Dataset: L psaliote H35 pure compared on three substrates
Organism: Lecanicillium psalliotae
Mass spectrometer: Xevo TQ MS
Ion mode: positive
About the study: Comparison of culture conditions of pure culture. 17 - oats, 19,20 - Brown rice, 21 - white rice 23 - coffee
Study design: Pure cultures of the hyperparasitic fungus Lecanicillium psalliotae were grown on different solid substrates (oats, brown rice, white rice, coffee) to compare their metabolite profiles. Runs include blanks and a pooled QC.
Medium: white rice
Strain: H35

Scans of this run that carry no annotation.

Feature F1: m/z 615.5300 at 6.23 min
105.074 / 67, 123.113 / 93, 170.997 / 64, 177.055 / 100, 243.216 / 58, 261.222 / 67, 279.232 / 66, 336.156 / 58, 347.155 / 83, 524.459 / 64, 541.452 / 59, 567.354 / 64, 597.485 / 81, 598.490 / 98

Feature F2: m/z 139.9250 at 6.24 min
65.040 / 8, 98.964 / 55, 100.950 / 10, 100.962 / 16, 101.957 / 8, 103.052 / 11, 107.092 / 18, 115.057 / 56, 121.030 / 100, 122.034 / 15, 128.057 / 11, 128.068 / 48

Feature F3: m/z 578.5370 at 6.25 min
109.102 / 17, 149.023 / 25, 194.119 / 17, 220.128 / 23, 254.095 / 20, 265.254 / 21, 322.274 / 100, 331.190 / 26, 405.441 / 15, 513.195 / 15, 561.237 / 17, 561.340 / 14, 562.406 / 18, 572.923 / 17

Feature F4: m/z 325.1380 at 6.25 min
202.857 / 35, 215.888 / 100, 217.874 / 17, 217.889 / 21, 229.109 / 18, 243.884 / 95, 245.880 / 40, 283.162 / 14, 284.251 / 16, 284.289 / 39, 284.306 / 16, 285.158 / 18, 285.176 / 23, 307.196 / 20

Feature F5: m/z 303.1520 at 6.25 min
137.096 / 7, 159.118 / 27, 175.112 / 7, 215.180 / 24, 217.125 / 11, 233.149 / 9, 233.190 / 100, 234.197 / 20, 239.180 / 8, 243.178 / 7, 257.189 / 25, 267.176 / 6, 275.197 / 16, 285.184 / 18

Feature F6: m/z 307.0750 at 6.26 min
95.085 / 35, 107.084 / 37, 109.104 / 48, 121.056 / 35, 135.120 / 39, 149.137 / 54, 167.106 / 47, 204.097 / 32, 232.228 / 36, 251.044 / 78, 253.058 / 44, 270.039 / 34, 289.233 / 39, 291.191 / 100

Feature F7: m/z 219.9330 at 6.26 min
124.990 / 43, 135.969 / 80, 136.994 / 100, 140.987 / 68, 141.959 / 48, 142.008 / 40, 178.081 / 39, 178.124 / 43, 179.083 / 37, 180.063 / 61, 191.102 / 49, 201.131 / 71, 203.138 / 79, 208.086 / 40

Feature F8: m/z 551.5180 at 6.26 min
89.066 / 57, 95.084 / 46, 109.102 / 55, 123.116 / 34, 137.128 / 51, 227.128 / 42, 239.236 / 82, 285.125 / 35, 286.201 / 35, 339.119 / 39, 353.144 / 100, 511.311 / 43, 512.094 / 36, 534.976 / 60

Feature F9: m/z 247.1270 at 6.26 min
91.060 / 57, 131.093 / 58, 134.101 / 59, 134.978 / 92, 135.058 / 50, 135.115 / 82, 176.159 / 73, 191.103 / 100, 191.119 / 76, 206.154 / 93, 219.988 / 62, 220.054 / 51, 231.203 / 54, 233.122 / 78

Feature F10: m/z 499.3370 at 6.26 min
149.026 / 9, 222.110 / 2, 387.207 / 23, 388.207 / 8, 443.272 / 100, 444.275 / 27, 445.274 / 5, 482.383 / 4, 499.330 / 28

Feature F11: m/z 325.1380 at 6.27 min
98.959 / 15, 121.011 / 26, 179.152 / 29, 187.003 / 23, 202.862 / 29, 215.892 / 50, 217.885 / 20, 227.085 / 24, 243.886 / 100, 245.879 / 36, 285.161 / 35, 285.193 / 15, 285.304 / 27, 307.193 / 18

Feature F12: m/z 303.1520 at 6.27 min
145.100 / 33, 149.094 / 58, 159.118 / 100, 173.131 / 52, 183.155 / 40, 212.238 / 45, 221.061 / 35, 225.168 / 34, 233.193 / 71, 257.226 / 44, 263.081 / 58, 263.242 / 44, 285.229 / 87, 303.148 / 62
